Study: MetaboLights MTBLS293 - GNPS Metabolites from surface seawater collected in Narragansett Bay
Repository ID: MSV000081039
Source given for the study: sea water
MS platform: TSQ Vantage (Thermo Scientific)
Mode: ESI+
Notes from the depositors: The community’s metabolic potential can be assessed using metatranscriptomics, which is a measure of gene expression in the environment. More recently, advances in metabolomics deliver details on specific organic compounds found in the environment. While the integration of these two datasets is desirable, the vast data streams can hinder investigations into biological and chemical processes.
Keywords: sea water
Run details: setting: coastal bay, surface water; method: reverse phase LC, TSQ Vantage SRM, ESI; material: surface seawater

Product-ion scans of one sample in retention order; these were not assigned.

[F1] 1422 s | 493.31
|M/Z|Abund|
|:---|:---|
|381.1136|100|
|259.0570|23|
|451.0334|16|
|475.2638|15|
|421.1518|13|
|447.4951|13|
|170.9714|12|
|199.0578|10|
|423.0656|9|
|181.1583|9|
|376.9936|8|
|395.4120|7|
|233.0829|7|
|318.2771|6|

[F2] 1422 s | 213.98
|M/Z|Abund|
|:---|:---|
|173.0003|100|
|196.0664|82|
|184.9761|49|
|158.1962|45|
|195.1537|41|
|193.2380|36|
|88.0512|32|
|171.1580|32|
|119.1020|29|
|170.0263|22|
|178.0630|20|
|181.0221|18|
|107.0443|18|
|130.0807|17|

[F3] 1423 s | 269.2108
|M/Z|Abund|
|:---|:---|
|251.0694|100|
|154.9586|68|
|106.9321|11|
|215.1760|3|
|233.1420|2|

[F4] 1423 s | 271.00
|M/Z|Abund|
|:---|:---|
|225.9124|100|
|253.0503|14|
|252.1214|5|
|166.0295|3|
|230.2385|3|
|228.0548|2|
|225.2083|2|
|164.0737|2|
|193.1991|2|

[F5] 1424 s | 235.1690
|M/Z|Abund|
|:---|:---|
|180.0314|100|
|179.0195|36|
|123.0244|3|

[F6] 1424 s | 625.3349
|M/Z|Abund|
|:---|:---|
|433.2566|100|
|434.3244|14|
|391.1705|12|
|567.0015|11|
|589.0596|9|
|578.8710|8|
|375.0601|7|
|594.3393|6|
|607.0947|6|
|565.5317|5|
|373.3652|5|
|514.4937|5|
|386.9849|4|
|584.1844|4|

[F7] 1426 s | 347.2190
|M/Z|Abund|
|:---|:---|
|287.1996|100|
|329.2246|93|
|264.0634|73|
|347.2213|67|
|300.7803|51|
|201.1836|49|
|237.0617|24|
|291.0004|21|
|119.1258|20|
|301.3582|20|
|186.9534|19|
|220.9859|19|
|332.1159|17|
|239.0646|17|

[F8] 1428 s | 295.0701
|M/Z|Abund|
|:---|:---|
|216.9968|100|
|217.9705|52|
|219.0191|10|
|138.8880|3|
|279.0656|2|
|277.2105|2|

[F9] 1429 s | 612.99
|M/Z|Abund|
|:---|:---|
|318.9281|100|
|317.0332|14|
|317.8925|11|
|552.9097|5|
|571.1411|3|
|576.0980|3|
|353.3720|3|
|540.1307|2|
|359.9817|2|

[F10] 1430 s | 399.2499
|M/Z|Abund|
|:---|:---|
|300.0894|100|
|299.1002|75|
|199.0633|36|
|358.9730|19|
|200.0090|13|
|224.9771|3|
|382.8247|3|

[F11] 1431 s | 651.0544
|M/Z|Abund|
|:---|:---|
|356.9398|100|
|358.0030|51|
|358.9023|18|
|374.7766|6|
|607.1521|3|
|491.4500|2|
|398.8354|2|
|377.4329|2|

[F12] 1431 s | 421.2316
|M/Z|Abund|
|:---|:---|
|321.0919|100|
|322.1725|25|
|146.8632|16|
|202.7986|7|
|221.0167|6|

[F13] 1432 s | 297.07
|M/Z|Abund|
|:---|:---|
|218.0369|100|
|219.0084|66|
|216.9470|31|
|279.1314|18|
|278.1965|5|
|220.1022|5|
|241.1183|4|
|261.2254|3|
|280.2625|2|

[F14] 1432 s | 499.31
|M/Z|Abund|
|:---|:---|
|399.1377|100|
|481.2236|20|
|490.5424|19|
|352.9067|13|
|400.0971|10|
|431.0641|9|
|420.8667|6|
|306.1172|6|
|363.3111|5|
|480.2043|5|
|440.0816|4|
|446.0332|4|
|206.2047|3|
|458.2077|3|

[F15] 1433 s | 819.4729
|M/Z|Abund|
|:---|:---|
|421.2302|100|
|658.0087|66|
|693.4493|50|
|783.1967|45|
|752.8254|39|
|301.9598|31|
|761.2980|21|
|569.2085|21|
|369.0338|19|
|653.3334|6|

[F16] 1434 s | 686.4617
|M/Z|Abund|
|:---|:---|
|668.7295|100|
|657.4329|40|
|667.9026|30|
|609.1788|27|
|381.9005|25|
|471.1964|24|
|296.0379|18|
|615.1656|16|
|570.7513|14|
|415.4467|12|
|518.9489|12|
|654.1176|11|
|573.3331|11|
|591.5363|10|

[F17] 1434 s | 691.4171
|M/Z|Abund|
|:---|:---|
|375.2057|100|
|339.0907|11|
|673.4097|8|
|210.1088|5|
|549.3541|3|
|580.6799|3|
|672.6647|3|
|345.3578|3|
|431.2948|2|

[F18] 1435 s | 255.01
|M/Z|Abund|
|:---|:---|
|237.0989|100|
|130.0700|48|
|234.1524|25|
|213.0380|22|
|195.1371|21|
|204.9660|15|
|199.0963|15|
|194.0829|15|
|172.0241|13|
|149.0421|12|
|121.0900|12|
|156.1659|10|
|141.0838|9|
|239.9206|9|

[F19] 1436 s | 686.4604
|M/Z|Abund|
|:---|:---|
|546.3709|100|
|650.9909|64|
|670.4225|58|
|668.8939|57|
|339.2914|53|
|435.0987|39|
|629.4957|37|
|464.3284|30|
|392.0820|29|
|536.3720|19|
|657.7161|17|
|467.1289|14|
|628.5434|14|
|616.6387|12|

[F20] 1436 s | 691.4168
|M/Z|Abund|
|:---|:---|
|375.2040|100|
|376.2648|32|
|673.4633|13|
|674.4495|10|
|357.1293|4|
|339.2586|4|
|621.1456|3|
|550.5385|3|
|495.0244|2|
|373.3990|2|

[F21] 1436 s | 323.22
|M/Z|Abund|
|:---|:---|
|267.9496|100|
|305.1170|86|
|277.1028|18|
|281.2268|10|
|234.9522|10|
|264.9785|8|
|291.0985|8|
|267.1740|7|
|296.3715|7|
|237.1168|7|
|198.1125|5|
|306.0811|5|
|206.7995|5|
|269.2168|4|

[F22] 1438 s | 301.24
|M/Z|Abund|
|:---|:---|
|283.1403|100|
|173.0264|6|
|269.2022|6|
|245.1869|5|
|157.0859|4|
|265.0186|3|
|281.2236|3|
|254.9151|3|
|258.3242|3|
|193.1449|3|
|251.2376|2|
|254.0173|2|
|240.9340|2|
|272.0736|2|

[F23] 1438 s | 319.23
|M/Z|Abund|
|:---|:---|
|301.1507|100|
|205.0904|15|
|283.2757|14|
|273.3198|13|
|291.0078|11|
|255.2741|9|
|302.1387|8|
|259.0974|6|
|277.8269|6|
|187.1845|4|
|215.0018|4|
|232.1860|3|
|198.7714|3|
|220.2591|3|

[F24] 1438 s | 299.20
|M/Z|Abund|
|:---|:---|
|281.1197|100|
|253.1711|36|
|263.2436|20|
|211.0786|17|
|175.0131|16|
|282.2668|14|
|197.1418|11|
|219.2505|9|
|183.0893|9|
|239.2238|9|
|170.9341|9|
|195.0577|8|
|132.9873|8|
|237.2397|7|

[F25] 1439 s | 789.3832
|M/Z|Abund|
|:---|:---|
|614.5377|100|
|745.3965|67|
|753.2031|57|
|591.0563|42|
|601.0853|38|
|709.4455|30|
|476.9472|26|
|600.3765|25|
|508.1275|24|
|593.4447|23|
|492.3613|14|
|653.5385|11|
|707.2136|11|
|561.6667|6|

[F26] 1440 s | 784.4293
|M/Z|Abund|
|:---|:---|
|767.5119|100|
|766.7263|33|
|430.2276|25|
|747.4270|22|
|710.6158|22|
|454.9626|15|
|725.0239|13|
|291.1919|10|
|604.1984|9|
|666.7879|6|
|508.8333|3|

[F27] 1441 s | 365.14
|M/Z|Abund|
|:---|:---|
|347.1236|100|
|243.1010|73|
|346.2335|61|
|333.1354|37|
|249.2332|28|
|297.1343|23|
|248.1183|19|
|314.3611|16|
|324.2440|13|
|344.7450|12|
|257.2373|12|
|320.1707|11|
|331.2310|11|
|180.1169|10|

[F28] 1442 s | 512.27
|M/Z|Abund|
|:---|:---|
|495.1837|100|
|466.8212|92|
|362.2135|70|
|318.6552|29|
|336.0963|23|
|424.3249|23|
|467.4787|22|
|278.8685|22|
|454.4529|17|
|453.5405|16|
|366.2115|16|
|468.1929|11|
|433.0276|10|
|465.9565|9|

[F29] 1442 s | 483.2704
|M/Z|Abund|
|:---|:---|
|464.9509|100|
|447.2632|76|
|464.3133|50|
|465.4665|47|
|391.0402|44|
|311.2940|44|
|433.1771|30|
|367.1071|27|
|332.0908|24|
|363.3213|20|
|369.1778|20|
|374.2169|17|
|425.1599|17|
|393.2400|14|

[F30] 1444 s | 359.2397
|M/Z|Abund|
|:---|:---|
|341.1823|100|
|318.0129|46|
|314.2622|19|
|342.2510|17|
|303.2798|8|
|257.0700|8|
|247.1717|6|
|313.2487|6|
|251.2661|6|
|299.2002|6|
|215.1808|6|
|317.1474|5|
|289.1016|5|
|202.8329|5|

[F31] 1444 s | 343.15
|M/Z|Abund|
|:---|:---|
|163.0093|100|
|325.2684|71|
|307.2065|16|
|315.3886|16|
|311.2664|16|
|297.0761|12|
|285.1965|12|
|299.0093|10|
|324.2262|9|
|287.1458|9|
|328.2239|8|
|269.0853|8|
|175.1279|7|
|271.1370|7|

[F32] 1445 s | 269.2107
|M/Z|Abund|
|:---|:---|
|251.0874|100|
|154.9978|49|
|106.9715|14|
|215.2023|5|
|233.2611|4|
|109.0360|3|
|223.0840|3|
|241.1603|2|

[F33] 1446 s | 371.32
|M/Z|Abund|
|:---|:---|
|258.9254|100|
|147.0163|43|
|128.9274|43|
|353.3518|40|
|241.0414|32|
|111.0741|17|
|289.1678|16|
|240.2259|13|
|265.1837|10|
|273.0595|9|
|325.2358|9|
|278.2931|8|
|354.3631|8|
|219.1864|8|

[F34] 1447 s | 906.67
|M/Z|Abund|
|:---|:---|
|600.3062|100|
|703.8972|84|
|862.2848|73|
|826.6972|55|
|564.8709|42|
|888.2053|33|
|404.9525|25|
|498.5833|13|
|291.0000|7|

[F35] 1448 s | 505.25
|M/Z|Abund|
|:---|:---|
|194.9638|100|
|487.2860|45|
|318.9270|28|
|387.3846|14|
|476.7409|12|
|363.6575|8|
|317.8899|7|
|208.0079|7|
|461.1718|6|
|486.3269|6|
|447.0577|6|
|424.9263|6|
|422.2000|6|
|469.1573|5|

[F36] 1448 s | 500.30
|M/Z|Abund|
|:---|:---|
|381.2145|100|
|482.2547|84|
|437.0245|79|
|469.3113|76|
|441.2174|76|
|391.1555|67|
|457.4054|66|
|427.4607|62|
|465.4951|59|
|421.1277|57|
|428.1434|54|
|455.1413|52|
|341.9989|49|
|357.9804|41|

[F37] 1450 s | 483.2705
|M/Z|Abund|
|:---|:---|
|466.3448|100|
|312.2137|74|
|453.3765|62|
|467.0915|45|
|421.3086|40|
|422.3051|39|
|284.1406|38|
|187.1726|35|
|320.1418|32|
|408.3082|21|
|352.9977|20|
|412.1987|17|
|465.7774|16|
|291.1148|16|

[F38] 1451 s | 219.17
|M/Z|Abund|
|:---|:---|
|203.1131|100|
|163.0453|94|
|135.0932|18|
|177.0615|13|
|204.1307|12|
|161.0316|10|
|121.0164|9|
|145.0961|8|
|201.0507|7|
|149.0108|7|
|119.0023|5|
|132.9502|5|
|176.1014|5|
|202.0147|5|

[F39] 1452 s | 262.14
|M/Z|Abund|
|:---|:---|
|206.1124|100|
|247.1404|64|
|202.1694|28|
|203.1304|13|
|146.0334|13|
|195.1014|11|
|180.1169|8|
|245.2070|8|
|187.9847|6|
|232.0766|6|
|221.0465|5|
|253.1322|5|
|218.9292|4|
|244.1501|4|

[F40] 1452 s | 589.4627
|M/Z|Abund|
|:---|:---|
|545.2789|100|
|571.3513|78|
|313.3302|41|
|219.0016|28|
|293.2552|25|
|550.9871|25|
|561.3771|23|
|317.7410|21|
|441.2598|19|
|508.0337|17|
|502.5031|16|
|531.1176|15|
|476.7007|15|
|385.2426|14|

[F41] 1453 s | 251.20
|M/Z|Abund|
|:---|:---|
|185.1261|100|
|136.9563|50|
|138.9065|49|
|233.0344|45|
|194.9343|44|
|193.1832|21|
|131.0903|10|
|201.0216|10|
|235.9843|9|
|215.2408|8|
|159.1686|7|
|209.0612|7|
|194.2409|6|
|171.1441|5|

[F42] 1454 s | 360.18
|M/Z|Abund|
|:---|:---|
|318.8434|100|
|360.1790|36|
|341.3408|20|
|278.2291|16|
|275.1927|7|
|311.2101|7|
|341.9491|5|
|343.1712|5|
|325.1359|5|
|314.2000|4|
|199.7696|4|
|317.8468|4|
|338.0466|3|
|135.0737|3|

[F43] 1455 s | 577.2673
|M/Z|Abund|
|:---|:---|
|559.1772|100|
|351.2280|48|
|259.1837|21|
|241.1444|19|
|333.1841|13|
|496.2429|13|
|548.2485|7|
|541.3848|7|
|558.2570|6|
|193.1909|4|
|398.3644|4|
|440.9934|3|
|560.1754|3|
|174.9372|3|

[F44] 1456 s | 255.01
|M/Z|Abund|
|:---|:---|
|87.8812|100|
|237.1610|44|
|130.1159|29|
|255.0093|26|
|213.0944|22|
|213.9597|18|
|181.1686|12|
|135.1095|12|
|236.0362|10|
|205.1770|9|
|238.0733|8|
|95.0058|7|
|109.0631|7|
|154.9612|7|

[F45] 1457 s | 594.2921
|M/Z|Abund|
|:---|:---|
|559.1794|100|
|577.1516|45|
|351.2457|34|
|512.3839|18|
|576.3671|17|
|523.0883|15|
|259.2283|11|
|412.3908|10|
|488.5535|8|
|243.2188|7|
|570.7861|6|
|327.1582|6|
|480.8257|6|
|511.4968|6|

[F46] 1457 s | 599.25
|M/Z|Abund|
|:---|:---|
|581.1525|100|
|373.1291|46|
|341.1881|13|
|305.0804|5|
|563.1342|4|
|543.3663|4|
|373.6835|3|
|516.7377|3|
|323.1438|3|
|517.5029|3|
|501.2867|2|
|519.2598|2|
|541.2459|2|
|415.2434|2|

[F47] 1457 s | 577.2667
|M/Z|Abund|
|:---|:---|
|560.2499|100|
|559.2532|85|
|351.2255|66|
|352.1993|36|
|260.0205|30|
|241.1801|17|
|496.2180|11|
|423.4855|11|
|333.3640|10|
|348.1389|9|
|259.2294|9|
|306.2527|8|
|367.2722|7|
|523.5820|7|

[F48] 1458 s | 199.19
|M/Z|Abund|
|:---|:---|
|181.1954|100|
|97.0556|38|
|170.9828|32|
|83.0031|25|
|98.0073|22|
|83.8959|21|
|122.0333|21|
|107.0199|18|
|112.0486|17|
|80.9155|15|
|111.0378|15|
|100.0412|15|
|95.9167|14|
|129.0166|12|

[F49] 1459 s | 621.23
|M/Z|Abund|
|:---|:---|
|345.0453|100|
|270.9823|48|
|289.0341|45|
|603.6160|23|
|505.2372|18|
|198.8715|16|
|591.8157|13|
|562.1604|13|
|602.3676|10|
|602.8965|9|
|592.4313|9|
|513.1768|9|
|462.9158|8|
|584.9948|8|

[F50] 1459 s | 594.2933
|M/Z|Abund|
|:---|:---|
|560.4106|100|
|282.9921|24|
|535.5513|19|
|344.0936|19|
|559.0719|16|
|578.0817|15|
|539.1333|13|
|513.2263|13|
|344.6691|10|
|527.0443|9|
|528.1772|9|
|485.5004|8|
|255.9958|8|
|386.9750|8|

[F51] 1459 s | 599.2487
|M/Z|Abund|
|:---|:---|
|582.1746|100|
|374.3593|57|
|581.1923|37|
|583.3544|21|
|373.2784|16|
|539.3021|10|
|293.7419|9|
|295.2227|9|
|502.1526|8|
|570.5864|6|
|472.0050|5|
|537.2520|4|
|341.0673|4|
|500.2242|4|

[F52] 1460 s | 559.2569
|M/Z|Abund|
|:---|:---|
|241.1879|100|
|540.9601|46|
|514.4725|41|
|517.1855|29|
|233.1149|27|
|383.2422|25|
|419.2596|24|
|501.2283|23|
|540.0886|23|
|454.4279|23|
|436.8729|21|
|196.9852|21|
|510.0809|20|
|499.6060|19|

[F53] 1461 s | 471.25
|M/Z|Abund|
|:---|:---|
|430.1009|100|
|217.9343|72|
|453.0253|23|
|429.3526|18|
|241.9130|14|
|176.8697|13|
|388.4780|10|
|406.9351|8|
|323.8684|7|
|454.1525|6|
|301.3043|6|
|447.7406|6|
|168.1287|6|
|255.9196|5|

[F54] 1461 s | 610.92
|M/Z|Abund|
|:---|:---|
|592.9486|100|
|551.3754|82|
|505.5364|33|
|528.2822|28|
|355.1292|25|
|217.1332|22|
|375.3034|19|
|564.8442|19|
|529.4065|18|
|434.3657|18|
|266.9326|17|
|316.8344|15|
|519.0193|14|
|557.3485|12|

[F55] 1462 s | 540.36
|M/Z|Abund|
|:---|:---|
|505.4203|100|
|458.9538|54|
|375.1605|50|
|479.3423|47|
|408.3755|43|
|530.9889|34|
|480.4724|32|
|504.6165|30|
|467.0669|18|
|520.4021|17|
|513.1835|17|
|426.2377|17|
|364.9324|17|
|409.4506|15|

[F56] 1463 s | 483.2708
|M/Z|Abund|
|:---|:---|
|306.0850|100|
|465.1875|86|
|447.1775|60|
|311.3249|44|
|439.3387|31|
|332.8433|22|
|464.4341|22|
|437.0089|19|
|399.1364|15|
|337.3943|13|
|391.4209|13|
|219.0853|11|
|316.0443|11|
|446.4981|11|

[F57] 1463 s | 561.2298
|M/Z|Abund|
|:---|:---|
|489.2247|100|
|490.0851|9|
|224.9570|8|
|543.3191|7|
|417.3033|4|
|504.3137|3|
|339.3258|3|
|395.3581|3|
|520.0763|3|
|396.0739|3|
|398.3984|2|
|463.2485|2|
|422.9381|2|
|552.2261|2|

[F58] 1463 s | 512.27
|M/Z|Abund|
|:---|:---|
|495.1445|100|
|430.4187|36|
|470.4862|30|
|403.1581|23|
|300.1448|21|
|326.8957|20|
|286.1501|16|
|484.3146|14|
|466.4225|14|
|323.1674|14|
|452.7363|13|
|364.6586|12|
|176.9135|12|
|406.3634|12|

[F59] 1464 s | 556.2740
|M/Z|Abund|
|:---|:---|
|467.2972|100|
|538.9516|78|
|395.2884|29|
|537.5997|17|
|466.6646|10|
|496.1507|9|
|388.3231|8|
|224.8620|8|
|546.9156|8|
|318.9885|6|
|538.2581|5|
|310.9944|5|
|420.9992|5|
|442.2366|5|

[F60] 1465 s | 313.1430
|M/Z|Abund|
|:---|:---|
|205.0258|100|
|149.1383|53|
|295.1053|8|
|280.1342|4|
|267.0733|3|
|253.2100|3|
|268.3003|2|
|298.1812|2|
|281.3417|2|
|282.2252|2|
